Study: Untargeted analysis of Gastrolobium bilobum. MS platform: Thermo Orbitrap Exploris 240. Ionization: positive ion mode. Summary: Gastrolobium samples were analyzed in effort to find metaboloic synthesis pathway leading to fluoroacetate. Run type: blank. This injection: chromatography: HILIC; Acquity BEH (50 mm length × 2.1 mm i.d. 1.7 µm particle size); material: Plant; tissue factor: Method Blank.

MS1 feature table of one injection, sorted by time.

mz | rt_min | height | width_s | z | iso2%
73.0760 | 0.12 | 4.9e4 | 1 | - | -
135.0790 | 0.12 | 4.2e4 | 1 | - | -
202.1802 | 0.12 | 3.9e4 | 3 | - | -
64.0158 | 0.13 | 5.6e5 | 2 | - | -
75.0553 | 0.13 | 2.0e5 | 3 | - | -
115.1229 | 0.13 | 1.5e5 | 3 | - | -
204.0889 | 0.13 | 5.5e4 | 4 | - | -
182.9799 | 0.13 | 4.1e4 | 2 | - | -
144.9821 | 0.13 | 5.9e5 | 2 | - | -
173.0784 | 0.13 | 5.3e4 | 1 | - | -
60.0444 | 0.14 | 1.2e6 | 1 | - | -
79.0291 | 0.14 | 7.7e5 | 1 | - | -
284.9108 | 0.14 | 4.5e4 | 4 | - | -
159.0997 | 0.14 | 4.4e4 | 5 | - | -
194.1175 | 0.14 | 3.8e4 | 1 | - | -
82.0525 | 0.14 | 1.7e6 | 1 | - | -
60.0637 | 0.14 | 9.8e5 | 3 | - | -
108.0681 | 0.14 | 7.5e5 | 3 | - | -
189.0697 | 0.14 | 4.6e4 | 6 | - | -
100.1120 | 0.14 | 9.0e5 | 1 | - | -
452.3943 | 0.14 | 5.3e4 | 3 | - | -
318.3003 | 0.14 | 4.2e4 | 3 | - | -
151.0965 | 0.14 | 4.2e4 | 2 | - | -
102.1276 | 0.14 | 8.4e5 | 2 | - | -
432.2381 | 0.14 | 5.0e4 | 5 | - | -
83.0604 | 0.15 | 2.2e6 | 1 | - | -
232.1468 | 0.15 | 4.6e4 | 3 | - | -
188.9786 | 0.15 | 4.1e4 | 1 | - | -
100.1120 | 0.15 | 8.7e5 | 3 | - | -
65.6001 | 0.15 | 6.7e5 | 0 | - | -
186.9809 | 0.15 | 2.3e5 | 7 | - | -
80.0369 | 0.15 | 2.2e6 | 1 | - | -
566.4777 | 0.15 | 2.4e5 | 1 | - | -
562.4829 | 0.15 | 1.2e5 | 1 | - | -
587.3807 | 0.16 | 8.1e5 | 1 | 1 | -
680.4804 | 0.16 | 7.3e5 | 1 | 1 | 13
590.3500 | 0.16 | 3.1e5 | 1 | - | -
471.3189 | 0.16 | 3.0e5 | 1 | - | -
638.3368 | 0.16 | 2.6e5 | 1 | 1 | -
523.3130 | 0.16 | 2.2e5 | 1 | - | -
603.3744 | 0.16 | 1.9e5 | 1 | - | -
554.4778 | 0.16 | 1.9e5 | 1 | - | -
65.8222 | 0.16 | 1.7e5 | 1 | - | -
580.4937 | 0.16 | 1.3e5 | 1 | - | -
654.3320 | 0.16 | 1.4e6 | 1 | 1 | -
621.3862 | 0.16 | 5.6e5 | 1 | 1 | -
554.1771 | 0.16 | 3.2e5 | 1 | - | -
502.3372 | 0.16 | 3.1e5 | 1 | - | -
555.1754 | 0.16 | 2.2e5 | 1 | - | -
147.3510 | 0.16 | 2.1e5 | 1 | - | -
474.3794 | 0.16 | 1.9e5 | 1 | - | -
524.3187 | 0.16 | 1.4e5 | 1 | - | -
422.2899 | 0.16 | 1.4e5 | 1 | - | -
670.4688 | 0.16 | 1.2e5 | 1 | - | -
147.6016 | 0.16 | 7.8e4 | 1 | - | -
425.3083 | 0.16 | 1.1e6 | 1 | 1 | -
489.2271 | 0.16 | 1.1e6 | 1 | 1 | -
535.4174 | 0.16 | 6.2e5 | 1 | - | -
65.7107 | 0.16 | 5.4e5 | 1 | - | -
547.3131 | 0.16 | 4.0e5 | 1 | - | -
374.2659 | 0.16 | 4.0e5 | 1 | - | -
474.3064 | 0.16 | 3.7e5 | 1 | - | -
442.3350 | 0.16 | 3.6e5 | 1 | - | -
483.3618 | 0.16 | 3.5e5 | 1 | - | -
585.3992 | 0.16 | 3.4e5 | 1 | - | -
448.3377 | 0.16 | 3.1e5 | 1 | - | -
464.3577 | 0.16 | 2.6e5 | 1 | - | -
547.2798 | 0.16 | 2.6e5 | 1 | - | -
553.4112 | 0.16 | 2.4e5 | 1 | - | -
446.2750 | 0.16 | 2.2e5 | 1 | - | -
517.3572 | 0.16 | 2.2e5 | 1 | - | -
56.2507 | 0.16 | 2.0e5 | 1 | - | -
389.2365 | 0.16 | 1.9e5 | 1 | - | -
372.2375 | 0.16 | 1.7e5 | 1 | - | -
455.2867 | 0.16 | 1.3e5 | 1 | - | -
403.2914 | 0.16 | 1.7e6 | 1 | - | -
374.2526 | 0.16 | 1.1e6 | 1 | 1 | -
602.4278 | 0.16 | 8.8e5 | 1 | 1 | -
627.4583 | 0.16 | 8.6e5 | 1 | - | -
399.2248 | 0.16 | 7.7e5 | 1 | - | -
386.1968 | 0.16 | 7.3e5 | 1 | - | -
67.2662 | 0.16 | 7.1e5 | 1 | - | -
484.2537 | 0.16 | 6.8e5 | 1 | - | -
402.2848 | 0.16 | 6.6e5 | 1 | - | -
346.2224 | 0.16 | 5.8e5 | 1 | - | -
415.2558 | 0.16 | 5.7e5 | 1 | - | -
507.3752 | 0.16 | 5.0e5 | 1 | - | -
446.2385 | 0.16 | 4.7e5 | 1 | - | -
63.3792 | 0.16 | 3.4e5 | 1 | - | -
490.2651 | 0.16 | 3.1e5 | 1 | - | -
147.0804 | 0.16 | 3.0e5 | 1 | - | -
96.3123 | 0.16 | 2.1e5 | 1 | - | -
67.3777 | 0.16 | 2.1e5 | 1 | - | -
357.2265 | 0.16 | 2.0e5 | 1 | - | -
82.0525 | 0.16 | 1.9e6 | 4 | - | -
63.2677 | 0.16 | 1.0e6 | 1 | - | -
460.3101 | 0.16 | 6.6e5 | 1 | - | -
329.2184 | 0.16 | 5.9e5 | 1 | - | -
266.1963 | 0.16 | 2.7e5 | 1 | - | -
399.2504 | 0.16 | 2.1e5 | 1 | - | -
283.1540 | 0.16 | 2.0e5 | 1 | - | -
255.1956 | 0.16 | 2.0e5 | 1 | - | -
418.2435 | 0.16 | 1.8e5 | 1 | - | -
414.2852 | 0.16 | 1.5e5 | 1 | - | -
272.2220 | 0.17 | 1.5e6 | 1 | - | -
446.2173 | 0.17 | 1.4e6 | 1 | 1 | -
433.3016 | 0.17 | 9.1e5 | 1 | 1 | -
84.5862 | 0.17 | 3.6e5 | 1 | - | -
360.2393 | 0.17 | 2.7e5 | 1 | - | -
438.2660 | 0.17 | 2.1e5 | 1 | - | -
181.1587 | 0.17 | 2.2e6 | 1 | - | -
81.0698 | 0.17 | 2.2e6 | 1 | - | -
245.1748 | 0.17 | 2.1e6 | 1 | - | -
408.3084 | 0.17 | 1.8e6 | 1 | 1 | -
149.1325 | 0.17 | 1.5e6 | 1 | - | -
211.1692 | 0.17 | 1.4e6 | 1 | 1 | -
424.2827 | 0.17 | 1.4e6 | 1 | 1 | -
285.2173 | 0.17 | 1.3e6 | 1 | - | -
107.0854 | 0.17 | 1.3e6 | 1 | - | -
192.1510 | 0.17 | 1.3e6 | 1 | - | -
199.1934 | 0.17 | 1.2e6 | 1 | - | -
170.1539 | 0.17 | 1.1e6 | 1 | - | -
237.1848 | 0.17 | 1.1e6 | 1 | - | -
396.3946 | 0.17 | 1.0e6 | 1 | - | -
193.1587 | 0.17 | 9.2e5 | 1 | - | -
147.1168 | 0.17 | 7.9e5 | 1 | - | -
355.3682 | 0.17 | 7.0e5 | 1 | - | -
229.1797 | 0.17 | 6.3e5 | 2 | - | -
111.0804 | 0.17 | 5.7e5 | 1 | - | -
93.0698 | 0.17 | 5.4e5 | 1 | - | -
135.1168 | 0.17 | 5.1e5 | 1 | - | -
238.2166 | 0.17 | 5.0e5 | 1 | - | -
109.1011 | 0.17 | 4.6e5 | 1 | - | -
180.1746 | 0.17 | 4.4e5 | 1 | - | -
267.2067 | 0.17 | 4.1e5 | 1 | - | -
127.0753 | 0.17 | 3.7e5 | 1 | - | -
128.1070 | 0.17 | 3.7e5 | 1 | - | -
114.0912 | 0.17 | 3.6e5 | 1 | - | -
219.1743 | 0.17 | 3.4e5 | 1 | - | -
236.2008 | 0.17 | 3.3e5 | 1 | - | -
99.0804 | 0.17 | 3.3e5 | 1 | - | -
341.3617 | 0.17 | 3.2e5 | 1 | - | -
145.1012 | 0.17 | 3.2e5 | 1 | - | -
133.1011 | 0.17 | 3.1e5 | 1 | - | -
359.2287 | 0.17 | 3.1e5 | 1 | - | -
126.0913 | 0.17 | 2.9e5 | 1 | - | -
123.1168 | 0.17 | 2.8e5 | 1 | - | -
153.1273 | 0.17 | 2.8e5 | 1 | - | -
673.6600 | 0.17 | 2.5e5 | 1 | - | -
167.1066 | 0.17 | 2.4e5 | 1 | - | -
142.1226 | 0.17 | 2.3e5 | 1 | - | -
75.0757 | 0.17 | 2.2e5 | 1 | - | -
165.1273 | 0.17 | 2.2e5 | 1 | - | -
100.0756 | 0.17 | 1.9e5 | 1 | - | -
312.3266 | 0.17 | 1.0e6 | 1 | - | -
131.0855 | 0.17 | 9.8e5 | 1 | - | -
212.2009 | 0.17 | 8.6e5 | 1 | - | -
216.1594 | 0.17 | 7.2e5 | 1 | - | -
647.6449 | 0.17 | 5.4e5 | 1 | 1 | -
288.1917 | 0.17 | 5.4e5 | 1 | - | -
188.1280 | 0.17 | 5.2e5 | 1 | - | -
175.1480 | 0.17 | 5.2e5 | 1 | - | -
395.3631 | 0.17 | 5.2e5 | 1 | - | -
408.3687 | 0.17 | 5.1e5 | 1 | - | -
382.3676 | 0.17 | 4.4e5 | 1 | - | -
249.1849 | 0.17 | 4.2e5 | 1 | - | -
362.2649 | 0.17 | 4.1e5 | 1 | - | -
181.1223 | 0.17 | 4.1e5 | 1 | - | -
179.1066 | 0.17 | 3.9e5 | 1 | - | -
284.2219 | 0.17 | 3.9e5 | 1 | - | -
340.3209 | 0.17 | 3.5e5 | 1 | - | -
364.3423 | 0.17 | 3.4e5 | 1 | - | -
121.1011 | 0.17 | 3.4e5 | 1 | - | -
125.0960 | 0.17 | 3.2e5 | 1 | - | -
230.1750 | 0.17 | 3.0e5 | 2 | - | -
213.1484 | 0.17 | 2.7e5 | 1 | - | -
83.0492 | 0.17 | 2.2e5 | 1 | - | -
149.0960 | 0.17 | 1.9e5 | 1 | - | -
723.6609 | 0.17 | 1.4e6 | 1 | 1 | -
64.0158 | 0.17 | 9.2e5 | 2 | - | -
380.3522 | 0.17 | 7.0e5 | 1 | - | -
224.1492 | 0.17 | 7.0e5 | 1 | - | -
549.3966 | 0.17 | 6.7e5 | 1 | - | -
641.2698 | 0.17 | 6.0e5 | 1 | - | -
639.2714 | 0.17 | 4.6e5 | 1 | - | -
227.0305 | 0.17 | 4.2e5 | 2 | - | -
57.0693 | 0.17 | 3.6e5 | 1 | - | -
123.0790 | 0.17 | 3.2e5 | 2 | - | -
545.3155 | 0.17 | 3.1e5 | 1 | - | -
153.0910 | 0.17 | 2.2e5 | 1 | - | -
71.0848 | 0.17 | 1.7e5 | 1 | - | -
317.2183 | 0.18 | 2.2e6 | 1 | - | -
374.3028 | 0.18 | 1.0e6 | 1 | 1 | -
396.3584 | 0.18 | 9.9e5 | 1 | 1 | -
399.3217 | 0.18 | 8.7e5 | 1 | - | -
322.2739 | 0.18 | 8.0e5 | 2 | - | -
66.0338 | 0.18 | 7.8e5 | 7 | - | -
340.2846 | 0.18 | 6.9e5 | 2 | - | -
421.3021 | 0.18 | 6.8e5 | 1 | - | -
382.2948 | 0.18 | 6.7e5 | 2 | - | -
